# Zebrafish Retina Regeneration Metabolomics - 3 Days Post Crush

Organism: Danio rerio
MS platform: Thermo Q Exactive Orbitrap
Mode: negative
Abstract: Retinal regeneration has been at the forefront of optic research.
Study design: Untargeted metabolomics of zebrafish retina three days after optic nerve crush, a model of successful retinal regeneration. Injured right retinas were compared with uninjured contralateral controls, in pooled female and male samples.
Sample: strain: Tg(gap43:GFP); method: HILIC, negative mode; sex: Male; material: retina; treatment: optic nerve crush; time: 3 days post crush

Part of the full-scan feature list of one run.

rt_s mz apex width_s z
61 122.024 7.4e4 13 -
61 154.050 7.2e4 13 -
61 172.142 7.1e4 18 -
62 125.035 1.1e6 4 -
62 164.071 8.6e5 4 -
62 331.142 8.2e5 4 -
62 286.134 7.8e5 4 -
62 99.008 6.4e5 6 -
62 370.153 4.6e5 4 -
62 302.053 4.0e5 9 -
62 136.107 4.0e5 45 -
62 268.011 2.9e5 6 -
62 304.032 2.5e5 9 -
62 101.980 1.4e5 19 -
62 286.021 1.3e5 6 -
62 154.098 1.0e5 8 -
62 97.040 8.3e4 18 -
62 232.979 8.0e4 12 -
62 155.874 7.8e4 14 -
63 218.068 1.0e5 7 -
63 120.037 7.8e4 32 -
63 85.011 6.6e4 10 -
64 134.864 2.1e5 27 -
64 136.862 9.7e4 7 -
66 133.991 1.1e6 12 -
66 232.925 5.8e5 14 -
66 158.941 2.0e5 7 -
66 199.912 7.6e4 8 -
67 216.854 1.3e6 16 -
67 256.847 3.8e5 18 -
67 217.854 3.1e5 13 -
67 214.859 1.3e5 16 -
67 356.104 1.3e5 6 -
67 259.865 1.0e5 13 -
67 332.060 9.9e4 6 -
67 298.858 8.2e4 7 -
67 296.083 8.0e4 5 -
68 258.865 2.7e5 9 -
68 285.889 1.4e5 13 -
68 257.847 9.4e4 13 -
68 379.253 7.3e4 9 -
68 218.852 6.6e4 12 -
69 132.867 3.2e5 27 -
69 130.956 2.7e5 10 -
69 116.971 2.3e5 20 -
69 329.153 1.3e5 24 -
69 161.045 1.3e5 16 -
69 292.947 1.2e5 12 -
69 156.921 7.5e4 15 -
69 140.985 6.8e4 9 -
70 134.072 7.0e5 8 1
70 232.940 2.7e5 8 -
70 263.950 2.0e5 24 -
70 310.903 1.9e5 9 -
70 176.884 1.8e5 23 -
70 203.032 1.6e5 8 -
70 217.079 1.6e5 20 -
70 352.983 9.8e4 17 -
70 263.941 9.8e4 10 -
70 132.954 9.6e4 14 -
70 217.017 9.5e4 7 -
70 118.969 8.9e4 20 -
70 302.946 8.6e4 13 -
70 320.956 6.9e4 6 -
71 159.102 3.9e5 12 -
71 318.941 2.2e5 17 -
71 284.935 1.1e5 13 -
71 136.892 8.9e4 9 -
71 109.065 8.7e4 18 -
71 220.053 7.8e4 10 -
71 74.961 6.7e4 13 -
72 158.937 6.5e5 8 -
72 92.927 2.9e5 22 -
72 241.083 2.1e5 5 -
72 134.865 1.6e5 23 -
72 218.013 1.4e5 14 -
72 291.201 8.9e4 25 -
73 112.022 1.3e6 3 -
73 99.008 6.4e5 10 -
73 184.001 4.6e5 20 -
73 174.887 4.5e5 23 -
73 95.013 3.3e5 35 -
73 182.993 2.7e5 32 -
73 277.060 2.6e5 7 -
73 220.986 2.1e5 18 -
73 111.016 1.8e5 8 -
73 94.924 1.5e5 22 -
73 208.935 1.0e5 20 -
73 189.040 9.1e4 7 -
73 254.008 8.4e4 12 -
73 232.046 7.9e4 6 -
73 175.887 7.8e4 5 -
74 196.020 1.3e6 5 -
74 134.072 1.3e6 6 1
74 254.992 7.8e5 23 1
74 253.013 6.0e5 31 1
74 163.039 4.8e5 20 -
74 179.035 4.1e5 20 -
74 97.028 4.1e5 22 -
74 78.918 3.8e5 16 -
